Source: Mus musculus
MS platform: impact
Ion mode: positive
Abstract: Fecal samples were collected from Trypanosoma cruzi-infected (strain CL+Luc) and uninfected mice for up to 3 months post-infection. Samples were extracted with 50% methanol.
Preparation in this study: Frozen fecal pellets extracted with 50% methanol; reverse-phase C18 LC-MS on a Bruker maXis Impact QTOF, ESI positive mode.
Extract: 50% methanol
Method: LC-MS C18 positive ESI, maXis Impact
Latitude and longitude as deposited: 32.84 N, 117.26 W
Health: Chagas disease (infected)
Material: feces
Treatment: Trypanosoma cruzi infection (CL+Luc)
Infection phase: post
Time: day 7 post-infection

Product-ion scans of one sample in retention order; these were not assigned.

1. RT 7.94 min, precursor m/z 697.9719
99.0844 | 30,
117.0957 | 100,
157.1055 | 22,
157.1250 | 24,
175.1372 | 80,
186.1281 | 23,
233.1760 | 54,
333.1531 | 22,
507.2808 | 24,
623.3592 | 22,
671.9550 | 28,
681.3975 | 35,
694.4652 | 59,
694.9639 | 25

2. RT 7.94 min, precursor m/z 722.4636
99.0843 | 2,
117.0948 | 8,
157.1061 | 3,
175.1360 | 4,
180.0932 | 2,
186.1273 | 3,
233.1765 | 3,
313.2001 | 2,
377.1805 | 2,
389.2514 | 2,
435.2212 | 2,
667.3857 | 2,
693.4659 | 3,
722.4637 | 100

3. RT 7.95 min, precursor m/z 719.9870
117.0956 | 58,
157.1089 | 17,
175.1366 | 35,
306.2804 | 42,
307.2843 | 16,
308.2973 | 21,
319.1353 | 15,
435.2173 | 13,
493.2619 | 15,
609.3469 | 17,
715.9802 | 30,
716.4785 | 100,
716.9765 | 65,
717.4826 | 22

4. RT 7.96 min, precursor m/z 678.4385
99.0860 | 3,
108.0898 | 2,
117.0941 | 5,
175.1355 | 4,
186.1279 | 2,
233.1780 | 2,
313.1982 | 2,
389.2534 | 2,
405.2124 | 2,
521.2952 | 2,
579.3375 | 1,
637.3778 | 2,
649.4301 | 3,
678.4370 | 100

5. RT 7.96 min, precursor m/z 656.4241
99.0849 | 2,
103.0429 | 2,
117.0946 | 4,
175.1364 | 3,
186.1274 | 1,
233.1781 | 2,
361.1833 | 2,
419.2289 | 1,
477.2676 | 2,
535.3122 | 1,
593.3524 | 2,
627.4261 | 2,
651.3917 | 1,
656.4235 | 100

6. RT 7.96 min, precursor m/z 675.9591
103.0434 | 33,
108.0888 | 31,
117.0952 | 100,
157.1094 | 21,
175.1354 | 75,
186.1284 | 19,
233.1777 | 43,
463.2534 | 34,
521.2952 | 21,
579.3344 | 19,
637.3734 | 22,
649.4364 | 28,
672.4461 | 43,
672.9493 | 23

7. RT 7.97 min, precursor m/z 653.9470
87.0486 | 25,
99.0840 | 19,
103.0427 | 25,
117.0951 | 65,
175.1360 | 100,
233.1771 | 40,
361.1887 | 29,
389.2561 | 28,
419.2215 | 23,
477.2707 | 29,
593.3534 | 23,
627.4243 | 26,
651.3965 | 27,
652.3968 | 23

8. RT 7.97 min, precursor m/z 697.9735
87.0494 | 19,
115.0778 | 18,
117.0959 | 54,
157.1074 | 20,
158.0800 | 19,
175.1360 | 25,
233.1768 | 20,
367.1982 | 21,
389.2524 | 21,
391.1979 | 17,
623.3619 | 28,
681.4121 | 16,
694.4661 | 100,
694.9630 | 59

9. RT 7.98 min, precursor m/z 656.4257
99.0851 | 2,
103.0445 | 2,
117.0946 | 5,
175.1369 | 3,
233.1762 | 2,
361.1832 | 2,
389.2532 | 2,
419.2303 | 2,
447.2917 | 1,
477.2708 | 2,
535.3103 | 3,
593.3524 | 2,
627.4235 | 3,
656.4237 | 100

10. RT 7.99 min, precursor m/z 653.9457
99.0853 | 35,
103.0436 | 45,
117.0949 | 100,
157.1273 | 33,
175.1361 | 50,
233.1793 | 33,
361.1826 | 27,
389.2519 | 30,
477.2697 | 34,
535.3049 | 27,
593.3564 | 28,
627.9305 | 28,
651.3947 | 47,
652.3959 | 26

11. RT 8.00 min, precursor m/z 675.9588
103.0433 | 22,
108.0908 | 21,
117.0952 | 85,
157.1070 | 34,
163.1007 | 31,
175.1363 | 70,
233.1795 | 26,
313.2008 | 26,
463.2513 | 51,
637.3681 | 21,
649.9383 | 23,
672.4478 | 100,
672.9525 | 60,
673.4475 | 25

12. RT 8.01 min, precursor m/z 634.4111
103.0427 | 3,
108.0897 | 2,
117.0938 | 4,
157.1242 | 2,
175.1369 | 4,
313.2018 | 2,
331.2096 | 2,
375.1993 | 2,
389.2509 | 2,
433.2422 | 2,
549.3240 | 3,
605.4019 | 2,
605.9152 | 3,
634.4106 | 100

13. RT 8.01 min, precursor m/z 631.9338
99.0846 | 31,
103.0423 | 32,
117.0944 | 100,
118.0998 | 27,
157.1061 | 35,
161.0849 | 28,
175.1352 | 93,
313.2011 | 29,
317.1570 | 31,
389.2517 | 27,
433.2393 | 28,
605.4159 | 50,
605.9073 | 26,
607.3737 | 28

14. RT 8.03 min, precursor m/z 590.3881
131.0735 | 7,
133.0907 | 6,
175.1349 | 6,
277.2185 | 5,
411.3676 | 9,
532.6863 | 12,
533.0126 | 5,
554.3699 | 22,
554.8747 | 22,
555.3799 | 10,
587.3881 | 6,
587.4257 | 4,
588.3972 | 4,
590.3845 | 100

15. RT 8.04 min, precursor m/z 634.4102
103.0424 | 2,
117.0947 | 3,
157.1055 | 2,
157.1254 | 2,
175.1370 | 4,
313.2013 | 2,
353.2334 | 1,
375.2000 | 2,
433.2432 | 2,
491.2805 | 2,
605.4051 | 3,
607.3678 | 3,
631.4122 | 2,
634.4103 | 100

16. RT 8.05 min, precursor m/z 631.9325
103.0423 | 52,
117.0947 | 100,
161.0849 | 38,
175.1362 | 67,
313.1943 | 39,
375.1979 | 56,
433.2364 | 60,
447.2941 | 51,
549.3279 | 48,
605.4076 | 48,
607.3666 | 55,
628.4236 | 100,
628.9224 | 83,
629.4432 | 38

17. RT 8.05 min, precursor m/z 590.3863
99.0859 | 5,
117.0935 | 8,
131.0728 | 8,
165.0996 | 5,
255.1601 | 5,
411.3622 | 7,
447.2906 | 8,
533.0350 | 5,
554.3733 | 27,
554.8808 | 25,
555.3727 | 6,
587.3316 | 7,
587.3984 | 8,
590.3833 | 100

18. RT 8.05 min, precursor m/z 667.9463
99.0849 | 40,
115.0770 | 28,
117.0953 | 56,
131.0737 | 100,
133.0873 | 25,
157.1108 | 30,
628.4143 | 31,
634.4125 | 82,
634.9158 | 55,
635.4139 | 38,
664.4151 | 64,
664.9102 | 44,
665.4365 | 44,
665.4894 | 51

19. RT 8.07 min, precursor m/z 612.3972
87.0495 | 2,
117.0939 | 4,
175.1360 | 4,
233.1742 | 2,
279.2344 | 1,
389.2165 | 2,
389.2575 | 1,
447.2571 | 2,
447.2942 | 2,
505.2990 | 2,
563.3452 | 2,
583.3960 | 6,
583.8976 | 3,
612.3971 | 100

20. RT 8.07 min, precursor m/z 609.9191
117.0585 | 27,
117.0950 | 100,
175.1359 | 68,
233.1788 | 27,
279.2322 | 51,
389.2184 | 31,
447.2655 | 30,
505.2999 | 29,
563.3387 | 23,
583.3934 | 30,
583.8987 | 46,
584.4066 | 26,
606.4108 | 32,
607.3867 | 34

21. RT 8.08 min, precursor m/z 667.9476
103.0459 | 18,
103.0806 | 23,
115.0763 | 23,
117.0957 | 28,
131.0743 | 80,
189.1142 | 21,
634.4085 | 68,
634.9084 | 35,
664.4291 | 100,
664.9302 | 26,
665.4425 | 69,
665.4924 | 46

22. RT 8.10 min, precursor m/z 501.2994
481.3343 | 2,
499.3415 | 100,
501.2999 | 48

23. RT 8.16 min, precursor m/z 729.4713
99.0834 | 3,
117.0950 | 7,
157.1068 | 4,
175.1369 | 4,
186.1252 | 2,
233.1755 | 2,
389.2520 | 4,
391.1945 | 2,
449.2360 | 3,
505.3398 | 2,
565.3182 | 2,
623.3626 | 2,
681.3965 | 3,
729.4709 | 100

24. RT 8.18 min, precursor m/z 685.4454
87.0500 | 2,
103.0430 | 2,
117.0951 | 7,
157.1070 | 2,
175.1353 | 4,
186.1268 | 2,
233.1783 | 2,
361.1838 | 2,
419.2233 | 2,
477.2647 | 2,
535.3116 | 2,
651.3863 | 2,
656.4361 | 2,
685.4440 | 100

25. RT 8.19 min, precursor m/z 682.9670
99.0842 | 21,
117.0949 | 100,
157.1062 | 25,
175.1360 | 66,
186.1287 | 28,
205.1097 | 24,
233.1766 | 36,
419.2249 | 37,
477.2702 | 29,
535.3062 | 22,
651.3983 | 42,
656.4380 | 25,
656.9452 | 21,
679.4612 | 31

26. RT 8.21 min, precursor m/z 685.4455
103.0438 | 2,
117.0943 | 4,
175.1362 | 5,
233.1761 | 3,
303.1408 | 2,
361.1869 | 3,
389.2536 | 3,
419.2299 | 3,
447.2911 | 2,
477.2682 | 3,
535.3059 | 3,
593.3554 | 2,
651.3949 | 3,
685.4442 | 100

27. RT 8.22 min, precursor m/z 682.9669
103.0437 | 23,
117.0951 | 100,
157.1058 | 23,
157.1247 | 29,
175.1364 | 50,
233.1767 | 29,
313.2012 | 22,
389.2473 | 30,
419.2242 | 26,
447.2972 | 28,
477.2675 | 23,
651.3893 | 27,
679.4638 | 77,
679.9558 | 30

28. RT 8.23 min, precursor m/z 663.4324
103.0435 | 3,
117.0960 | 5,
175.1364 | 3,
233.1742 | 3,
313.1972 | 3,
331.2106 | 3,
371.2434 | 2,
447.2940 | 2,
491.2873 | 2,
549.3239 | 2,
607.3663 | 2,
634.4351 | 2,
661.4689 | 2,
663.4323 | 100

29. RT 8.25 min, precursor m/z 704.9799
117.0952 | 36,
131.0735 | 36,
157.1251 | 15,
175.1365 | 19,
186.1282 | 20,
233.1801 | 12,
393.2110 | 11,
423.3202 | 19,
505.3164 | 12,
700.9771 | 21,
701.4651 | 100,
701.9690 | 51,
702.4756 | 16,
703.4329 | 20

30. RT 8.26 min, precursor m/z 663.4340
81.0365 | 2,
115.0806 | 2,
117.0952 | 6,
131.0767 | 3,
175.1355 | 5,
179.1000 | 2,
233.1774 | 2,
375.2021 | 3,
389.2527 | 4,
433.2437 | 3,
549.3260 | 2,
660.4276 | 4,
661.4590 | 3,
663.4309 | 100

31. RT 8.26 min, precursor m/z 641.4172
117.0581 | 3,
117.0947 | 6,
175.1363 | 4,
233.1795 | 3,
389.2139 | 2,
389.2537 | 3,
447.2549 | 2,
545.3644 | 2,
563.3380 | 2,
581.7162 | 3,
612.4186 | 4,
612.9211 | 3,
621.3861 | 2,
641.4186 | 100

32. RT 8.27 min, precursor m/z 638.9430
99.0831 | 28,
117.0597 | 29,
117.0949 | 100,
157.1070 | 33,
175.1352 | 91,
447.2627 | 37,
447.2924 | 30,
505.2944 | 32,
581.7191 | 29,
612.4157 | 36,
612.9158 | 42,
621.3867 | 36,
635.4181 | 52,
635.7339 | 36

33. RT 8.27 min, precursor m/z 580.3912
99.0844 | 30,
117.0948 | 100,
131.0756 | 33,
157.1059 | 36,
175.1357 | 39,
233.1757 | 30,
331.2094 | 34,
389.2547 | 69,
397.2330 | 44,
447.2920 | 57,
455.2771 | 34,
481.2641 | 31,
505.3370 | 62,
539.3060 | 49

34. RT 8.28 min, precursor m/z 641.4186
99.0834 | 2,
117.0604 | 2,
117.0946 | 4,
175.1375 | 3,
447.2574 | 3,
447.2890 | 2,
505.3007 | 2,
563.3404 | 3,
603.4130 | 2,
612.4175 | 3,
612.9176 | 2,
613.4182 | 2,
621.3845 | 2,
641.4180 | 100

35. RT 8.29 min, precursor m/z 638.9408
117.0576 | 56,
117.0957 | 100,
157.1273 | 37,
175.1356 | 67,
331.1745 | 38,
389.2510 | 92,
447.2940 | 41,
505.3190 | 66,
563.3406 | 42,
612.4119 | 72,
621.3843 | 55,
635.4175 | 76,
635.7367 | 45,
636.4031 | 38

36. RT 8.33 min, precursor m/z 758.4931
87.0484 | 2,
99.0840 | 3,
108.0907 | 2,
117.0947 | 9,
157.1082 | 4,
175.1367 | 5,
186.1277 | 3,
233.1779 | 3,
389.2504 | 4,
447.2964 | 4,
505.3362 | 3,
681.4078 | 3,
739.4390 | 2,
758.4920 | 100

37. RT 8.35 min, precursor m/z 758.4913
99.0850 | 3,
115.0798 | 3,
117.0946 | 9,
157.1067 | 4,
175.1356 | 8,
186.1266 | 4,
233.1773 | 4,
313.1977 | 3,
389.2539 | 4,
447.2937 | 4,
623.3623 | 3,
681.4039 | 3,
739.4470 | 4,
758.4912 | 100

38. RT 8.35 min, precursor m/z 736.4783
117.0952 | 6,
157.1082 | 4,
175.1363 | 5,
186.1271 | 3,
233.1780 | 3,
331.2135 | 2,
389.2512 | 3,
405.2092 | 2,
447.2928 | 2,
521.2945 | 3,
579.3365 | 2,
637.3811 | 3,
695.4176 | 3,
736.4780 | 100

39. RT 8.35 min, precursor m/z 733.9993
99.0850 | 46,
103.0423 | 26,
117.0953 | 100,
157.1074 | 39,
157.1252 | 28,
175.1362 | 64,
186.1294 | 31,
233.1780 | 50,
306.2858 | 29,
389.2518 | 40,
447.2933 | 30,
521.2932 | 35,
637.3840 | 28,
730.4847 | 42

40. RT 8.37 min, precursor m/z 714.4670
103.0437 | 2,
117.0943 | 7,
157.1256 | 2,
175.1356 | 4,
186.1266 | 2,
233.1765 | 3,
361.1826 | 2,
389.2530 | 3,
419.2271 | 3,
477.2702 | 3,
505.3385 | 2,
593.3500 | 3,
651.3896 | 3,
714.4650 | 100

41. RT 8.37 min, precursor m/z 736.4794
117.0945 | 7,
157.1076 | 3,
175.1354 | 4,
186.1274 | 2,
233.1769 | 4,
389.2557 | 4,
405.2112 | 3,
447.2957 | 3,
463.2476 | 3,
521.2960 | 2,
579.3301 | 2,
637.3766 | 2,
695.4123 | 2,
736.4783 | 100

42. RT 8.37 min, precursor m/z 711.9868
99.0841 | 28,
103.0438 | 44,
108.0905 | 33,
117.0958 | 100,
175.1352 | 88,
186.1275 | 50,
233.1767 | 39,
313.1987 | 30,
389.2486 | 35,
419.2233 | 27,
477.2656 | 29,
651.3953 | 29,
709.4327 | 45,
710.4462 | 27

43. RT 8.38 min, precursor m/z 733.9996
115.0776 | 31,
117.0939 | 96,
157.1067 | 31,
157.1245 | 39,
175.1358 | 57,
186.1263 | 48,
233.1761 | 52,
306.2787 | 64,
389.2495 | 47,
447.2925 | 27,
637.3735 | 31,
695.4211 | 31,
730.4919 | 100,
730.9878 | 38

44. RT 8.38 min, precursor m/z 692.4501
103.0440 | 2,
117.0956 | 3,
157.1061 | 2,
175.1363 | 4,
186.1273 | 3,
233.1779 | 3,
375.1981 | 2,
389.2510 | 2,
433.2453 | 2,
447.2914 | 2,
491.2810 | 2,
549.3255 | 2,
665.4046 | 3,
692.4515 | 100

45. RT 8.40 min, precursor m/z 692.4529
87.0490 | 2,
117.0955 | 6,
157.1250 | 2,
175.1353 | 5,
233.1784 | 3,
313.2030 | 2,
375.1996 | 2,
389.2534 | 2,
433.2437 | 2,
447.2919 | 3,
491.2841 | 3,
607.3696 | 2,
665.4072 | 2,
692.4527 | 100

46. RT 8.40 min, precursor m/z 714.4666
103.0444 | 3,
117.0961 | 6,
157.1066 | 3,
175.1355 | 6,
186.1264 | 2,
233.1760 | 2,
389.2512 | 3,
447.2918 | 3,
477.2662 | 3,
535.3091 | 3,
593.3522 | 3,
651.3915 | 3,
709.4320 | 3,
714.4651 | 100

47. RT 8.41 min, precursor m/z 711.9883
115.0788 | 32,
117.0951 | 95,
157.1263 | 35,
175.1359 | 100,
233.1803 | 49,
361.1834 | 41,
447.2911 | 37,
535.3126 | 30,
651.3979 | 33,
708.4772 | 91,
708.7913 | 60,
708.9732 | 29,
709.1270 | 68,
709.4484 | 65

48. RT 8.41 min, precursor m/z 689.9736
103.0442 | 77,
117.0955 | 100,
133.0899 | 40,
157.1252 | 81,
175.1356 | 98,
233.1783 | 85,
375.2000 | 62,
389.2538 | 65,
433.2418 | 52,
447.2933 | 41,
491.2841 | 40,
549.3271 | 59,
607.3730 | 38,
665.4067 | 50

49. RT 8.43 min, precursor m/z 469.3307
176.0732 | 3,
187.0397 | 100,
188.0408 | 15,
205.0502 | 6,
305.2843 | 4,
467.3037 | 3,
469.3307 | 29

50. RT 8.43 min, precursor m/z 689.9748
99.0862 | 22,
115.0789 | 29,
117.0960 | 100,
157.1075 | 27,
157.1250 | 27,
175.1354 | 37,
233.1761 | 27,
255.1600 | 24,
433.2343 | 21,
491.2848 | 31,
549.3279 | 23,
663.4482 | 25,
665.4149 | 23,
686.4629 | 40

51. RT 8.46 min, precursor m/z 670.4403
117.0583 | 2,
117.0941 | 7,
175.1369 | 7,
186.1286 | 3,
233.1802 | 3,
313.2001 | 3,
371.2419 | 3,
389.2183 | 4,
389.2524 | 3,
505.3007 | 2,
563.3596 | 2,
621.3953 | 2,
641.4371 | 3,
670.4395 | 100

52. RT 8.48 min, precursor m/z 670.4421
81.0364 | 2,
117.0581 | 2,
117.0954 | 5,
157.1056 | 2,
175.1351 | 4,
313.1989 | 2,
389.2152 | 3,
389.2545 | 3,
447.2621 | 3,
505.2982 | 3,
621.3809 | 2,
641.4330 | 2,
641.9443 | 3,
670.4404 | 100

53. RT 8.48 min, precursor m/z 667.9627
99.0846 | 19,
117.0591 | 29,
117.0949 | 55,
157.1068 | 21,
175.1376 | 31,
233.1794 | 28,
389.2222 | 21,
447.2585 | 32,
621.3817 | 19,
641.4389 | 24,
641.9409 | 17,
664.7639 | 70,
665.0981 | 100,
665.4357 | 64

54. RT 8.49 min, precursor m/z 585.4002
117.0961 | 100,
157.1082 | 44,
175.1380 | 93,
233.1752 | 43,
313.2010 | 56,
331.2101 | 74,
389.2490 | 78,
437.2366 | 45,
447.2933 | 88,
462.2832 | 48,
505.3343 | 61,
520.3242 | 44,
563.3836 | 43,
583.4007 | 43

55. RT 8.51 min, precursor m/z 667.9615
117.0945 | 50,
175.1374 | 26,
233.1761 | 15,
389.2481 | 19,
447.2646 | 19,
505.3016 | 16,
563.3472 | 16,
641.4387 | 15,
641.9317 | 15,
664.4562 | 35,
664.7665 | 59,
665.0994 | 100,
665.4328 | 54,
665.7637 | 17

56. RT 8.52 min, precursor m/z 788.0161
99.0848 | 3,
117.0957 | 9,
157.1092 | 5,
157.1231 | 5,
175.1366 | 8,
186.1286 | 4,
333.1548 | 3,
389.2500 | 6,
447.2956 | 4,
449.2357 | 4,
505.3385 | 4,
565.3198 | 4,
739.4507 | 4,
788.0142 | 100

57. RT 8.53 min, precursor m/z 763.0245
87.0481 | 30,
99.0841 | 29,
115.0805 | 28,
117.0953 | 100,
157.1248 | 34,
175.1353 | 90,
186.1270 | 37,
233.1781 | 41,
389.2534 | 41,
405.2137 | 29,
447.2953 | 41,
505.3343 | 33,
753.4614 | 34,
759.5005 | 28

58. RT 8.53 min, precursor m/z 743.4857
99.0851 | 3,
103.0437 | 2,
117.0954 | 9,
157.1241 | 2,
175.1354 | 5,
186.1278 | 4,
233.1765 | 3,
389.2502 | 4,
477.2645 | 3,
505.3398 | 3,
535.3109 | 3,
651.3964 | 3,
709.4360 | 4,
743.4856 | 100

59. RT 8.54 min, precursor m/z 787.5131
99.0851 | 4,
115.0796 | 4,
117.0950 | 10,
157.1084 | 6,
157.1269 | 5,
158.0787 | 4,
175.1368 | 8,
186.1273 | 5,
233.1767 | 4,
389.2509 | 4,
447.2940 | 4,
623.3599 | 4,
681.4044 | 4,
787.5145 | 100

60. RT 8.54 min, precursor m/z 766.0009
117.0957 | 11,
157.1083 | 6,
175.1368 | 9,
186.1279 | 6,
233.1776 | 5,
389.2516 | 6,
447.2931 | 6,
505.3345 | 5,
579.3361 | 4,
637.3756 | 5,
695.4183 | 4,
753.4653 | 4,
764.1930 | 10,
766.0021 | 100

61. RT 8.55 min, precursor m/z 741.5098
117.0946 | 100,
157.1254 | 44,
175.1370 | 82,
186.1263 | 43,
205.1085 | 28,
233.1766 | 72,
389.2518 | 39,
419.2260 | 38,
447.2931 | 35,
477.2663 | 30,
505.3347 | 29,
535.3121 | 28,
593.3535 | 26,
709.4390 | 37

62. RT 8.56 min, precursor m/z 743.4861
103.0430 | 3,
117.0950 | 7,
157.1091 | 3,
157.1272 | 3,
175.1372 | 8,
186.1272 | 3,
389.2505 | 4,
419.2274 | 2,
447.2964 | 3,
535.3151 | 3,
593.3529 | 3,
651.3974 | 3,
709.4343 | 5,
743.4869 | 100

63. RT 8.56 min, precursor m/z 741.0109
99.0844 | 28,
103.0424 | 26,
115.0799 | 30,
117.0961 | 91,
157.1245 | 25,
175.1370 | 100,
233.1785 | 62,
389.2555 | 28,
419.2289 | 26,
447.2888 | 30,
593.3528 | 29,
651.3981 | 27,
709.4349 | 39,
737.4964 | 31

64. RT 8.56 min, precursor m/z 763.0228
99.0850 | 22,
117.0954 | 100,
157.1061 | 44,
157.1258 | 36,
175.1361 | 91,
233.1771 | 33,
389.2507 | 38,
447.2939 | 37,
579.3347 | 22,
637.3779 | 30,
695.4229 | 26,
753.4630 | 23,
759.5134 | 73,
760.0138 | 27

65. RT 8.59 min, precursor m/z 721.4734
117.0950 | 6,
157.1077 | 3,
175.1347 | 5,
186.1269 | 3,
233.1763 | 3,
375.2011 | 3,
389.2512 | 3,
433.2413 | 4,
447.2911 | 3,
491.2849 | 3,
505.3373 | 3,
549.3242 | 4,
607.3682 | 3,
721.4744 | 100

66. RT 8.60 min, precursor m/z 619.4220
87.0515 | 33,
99.0864 | 39,
115.0790 | 31,
117.0950 | 100,
133.0886 | 29,
175.1368 | 82,
233.1791 | 33,
331.2106 | 20,
389.2500 | 52,
447.2933 | 48,
505.3334 | 21,
539.3066 | 25,
597.3400 | 24,
617.4557 | 28

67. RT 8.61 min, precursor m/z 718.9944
99.0842 | 27,
103.0427 | 26,
108.0903 | 28,
115.0793 | 25,
117.0952 | 100,
157.1079 | 28,
157.1264 | 40,
175.1360 | 47,
233.1756 | 35,
389.2499 | 27,
447.2953 | 25,
491.2795 | 28,
607.3611 | 37,
715.4858 | 36

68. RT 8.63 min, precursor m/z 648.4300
89.0645 | 7,
117.0937 | 14,
175.1363 | 11,
389.2558 | 10,
447.2949 | 11,
505.3337 | 16,
591.0566 | 7,
612.4150 | 41,
612.9180 | 25,
613.4177 | 11,
645.0770 | 19,
645.4644 | 17,
645.7444 | 7,
648.4263 | 100

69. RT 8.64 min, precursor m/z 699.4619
87.0484 | 2,
117.0951 | 8,
175.1360 | 5,
186.1295 | 3,
233.1772 | 3,
389.2199 | 3,
389.2530 | 3,
447.2677 | 3,
505.2997 | 3,
563.3420 | 3,
621.3998 | 2,
670.4606 | 2,
679.4240 | 3,
699.4613 | 100

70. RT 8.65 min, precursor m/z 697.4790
99.0841 | 35,
117.0945 | 100,
157.1268 | 40,
175.1360 | 63,
233.1786 | 27,
313.2043 | 27,
389.2242 | 29,
389.2516 | 42,
447.2525 | 27,
447.2935 | 32,
505.2957 | 53,
563.3424 | 23,
670.4529 | 48,
679.4295 | 40

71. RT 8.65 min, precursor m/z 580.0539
117.0935 | 28,
175.1372 | 20,
313.2009 | 22,
331.2106 | 16,
363.1640 | 28,
389.2538 | 22,
421.2028 | 20,
447.2921 | 23,
479.2452 | 22,
505.3426 | 15,
576.7120 | 80,
577.0462 | 100,
577.3864 | 49,
577.7108 | 16

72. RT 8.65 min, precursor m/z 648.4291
115.0804 | 9,
117.0960 | 12,
131.0764 | 9,
175.1362 | 9,
389.2552 | 8,
447.2973 | 10,
612.4165 | 33,
612.9129 | 20,
613.4213 | 15,
645.0779 | 40,
645.4130 | 35,
645.7569 | 18,
646.0819 | 7,
648.4245 | 100

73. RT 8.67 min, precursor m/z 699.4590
99.0858 | 2,
117.0960 | 6,
175.1367 | 3,
186.1266 | 3,
233.1767 | 3,
389.2204 | 2,
389.2519 | 3,
447.2882 | 3,
505.3244 | 3,
621.3884 | 4,
670.4585 | 2,
679.4167 | 3,
697.4193 | 2,
699.4601 | 100

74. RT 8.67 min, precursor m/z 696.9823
117.0581 | 44,
117.0951 | 100,
157.1085 | 31,
175.1348 | 77,
186.1257 | 40,
233.1768 | 54,
389.2237 | 38,
389.2500 | 47,
447.2577 | 27,
447.2937 | 50,
505.3022 | 36,
563.3488 | 30,
621.3862 | 36,
679.4382 | 36

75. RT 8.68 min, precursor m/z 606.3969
117.0956 | 15,
133.0895 | 8,
175.1354 | 8,
313.1987 | 7,
389.2521 | 22,
447.2941 | 13,
462.2853 | 8,
491.3073 | 8,
505.3359 | 9,
520.3228 | 7,
563.3780 | 7,
603.4095 | 9,
604.3538 | 9,
606.3978 | 100

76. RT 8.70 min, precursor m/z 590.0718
117.0947 | 54,
175.1380 | 47,
233.1779 | 37,
313.1993 | 43,
371.2442 | 34,
389.2528 | 70,
393.2093 | 55,
447.2925 | 100,
451.2491 | 30,
505.3370 | 73,
509.2968 | 30,
563.3798 | 44,
567.3376 | 51,
586.7113 | 31

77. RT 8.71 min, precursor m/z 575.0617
117.0966 | 70,
133.0919 | 32,
175.1354 | 50,
313.1988 | 30,
331.2115 | 48,
389.2513 | 94,
429.2909 | 29,
447.2964 | 100,
505.3304 | 55,
509.2995 | 25,
523.3078 | 25,
563.3759 | 54,
572.3715 | 27,
573.4166 | 32

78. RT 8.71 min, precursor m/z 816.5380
99.0850 | 4,
103.0430 | 4,
117.0946 | 10,
157.1079 | 4,
158.0784 | 4,
175.1366 | 11,
447.2935 | 4,
449.2389 | 4,
505.3344 | 4,
623.3603 | 4,
681.4081 | 4,
739.4452 | 4,
813.2287 | 4,
816.5356 | 100

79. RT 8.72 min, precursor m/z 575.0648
99.0859 | 40,
117.0948 | 52,
157.1286 | 41,
175.1357 | 43,
331.2138 | 67,
349.1880 | 74,
389.2547 | 100,
447.2910 | 87,
448.2992 | 36,
476.2982 | 38,
505.3408 | 68,
523.3177 | 37,
571.7081 | 37,
573.4229 | 45

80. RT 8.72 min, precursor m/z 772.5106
117.0954 | 10,
157.1080 | 3,
157.1260 | 3,
175.1370 | 7,
186.1270 | 4,
233.1770 | 4,
389.2518 | 4,
447.2927 | 5,
505.3386 | 3,
593.3510 | 3,
651.3956 | 3,
709.4321 | 3,
767.4786 | 4,
772.5092 | 100

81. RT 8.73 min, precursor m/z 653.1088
99.0863 | 81,
115.0789 | 39,
117.0947 | 94,
133.0890 | 63,
175.1377 | 100,
177.1171 | 92,
233.1769 | 39,
405.2467 | 42,
447.2867 | 44,
469.2899 | 38,
505.3345 | 39,
521.3256 | 48,
595.3984 | 62,
650.0938 | 39

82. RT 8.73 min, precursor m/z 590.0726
87.0507 | 30,
115.0793 | 40,
117.0953 | 58,
133.0917 | 42,
175.1376 | 41,
389.2511 | 100,
393.2087 | 48,
447.3038 | 30,
448.2988 | 48,
451.2569 | 35,
505.3408 | 40,
586.7187 | 34,
587.0555 | 35,
587.5611 | 25

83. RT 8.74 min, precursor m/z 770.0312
99.0847 | 25,
103.0437 | 20,
117.0949 | 100,
157.1059 | 35,
157.1276 | 45,
175.1362 | 70,
186.1243 | 21,
233.1757 | 30,
389.2529 | 39,
447.2953 | 31,
593.3550 | 21,
651.3934 | 23,
709.4440 | 24,
767.4841 | 25

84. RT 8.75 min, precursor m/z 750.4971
117.0953 | 9,
175.1356 | 7,
186.1271 | 4,
233.1790 | 4,
389.2524 | 4,
447.2975 | 4,
505.3337 | 4,
563.3795 | 4,
723.4489 | 4,
747.4844 | 9,
747.8203 | 12,
748.1570 | 9,
748.4931 | 4,
750.4961 | 100

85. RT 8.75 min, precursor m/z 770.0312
103.0412 | 33,
115.0801 | 40,
117.0960 | 100,
157.1246 | 46,
175.1365 | 90,
233.1785 | 46,
389.2514 | 37,
447.2921 | 54,
505.3358 | 36,
593.3481 | 42,
651.3951 | 36,
709.4319 | 36,
766.5225 | 37,
767.4833 | 41

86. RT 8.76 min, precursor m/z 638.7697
89.0649 | 43,
117.0944 | 65,
133.0904 | 93,
175.1357 | 100,
177.1148 | 47,
313.1985 | 31,
349.1866 | 29,
389.2512 | 52,
447.2950 | 50,
449.2764 | 34,
505.3327 | 43,
563.3812 | 32,
580.7344 | 36,
635.4199 | 36

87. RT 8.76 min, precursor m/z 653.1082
115.0795 | 39,
117.0961 | 100,
133.0906 | 74,
144.0803 | 42,
157.1256 | 40,
175.1369 | 100,
177.1175 | 40,
233.1748 | 41,
389.2511 | 52,
447.2925 | 68,
505.3390 | 48,
563.3743 | 39,
641.3777 | 56,
650.0837 | 35

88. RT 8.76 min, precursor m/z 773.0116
99.0848 | 4,
117.0955 | 13,
157.1062 | 3,
157.1275 | 5,
175.1365 | 12,
186.1268 | 9,
233.1754 | 6,
313.2044 | 5,
389.2511 | 6,
447.2953 | 6,
535.3069 | 4,
651.3940 | 4,
709.4354 | 4,
773.0110 | 100

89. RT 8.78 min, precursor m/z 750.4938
103.0444 | 4,
115.0802 | 4,
117.0954 | 8,
175.1373 | 6,
233.1768 | 4,
389.2537 | 4,
433.2404 | 3,
447.2950 | 4,
723.4528 | 4,
747.4795 | 9,
747.8182 | 12,
748.1548 | 5,
748.4894 | 5,
750.4949 | 100

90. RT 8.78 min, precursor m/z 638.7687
87.0493 | 48,
115.0789 | 50,
117.0957 | 94,
133.0895 | 100,
175.1362 | 64,
177.1150 | 43,
188.1068 | 38,
233.1786 | 52,
389.2472 | 62,
447.2914 | 80,
505.3341 | 62,
563.3699 | 43,
597.3549 | 37,
621.4174 | 39

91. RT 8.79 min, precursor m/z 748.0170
99.0846 | 31,
103.0430 | 26,
115.0785 | 57,
117.0950 | 93,
157.1252 | 31,
175.1360 | 100,
186.1270 | 35,
233.1788 | 33,
313.1991 | 33,
389.2535 | 36,
433.2414 | 30,
447.2988 | 33,
505.3359 | 30,
744.4959 | 34
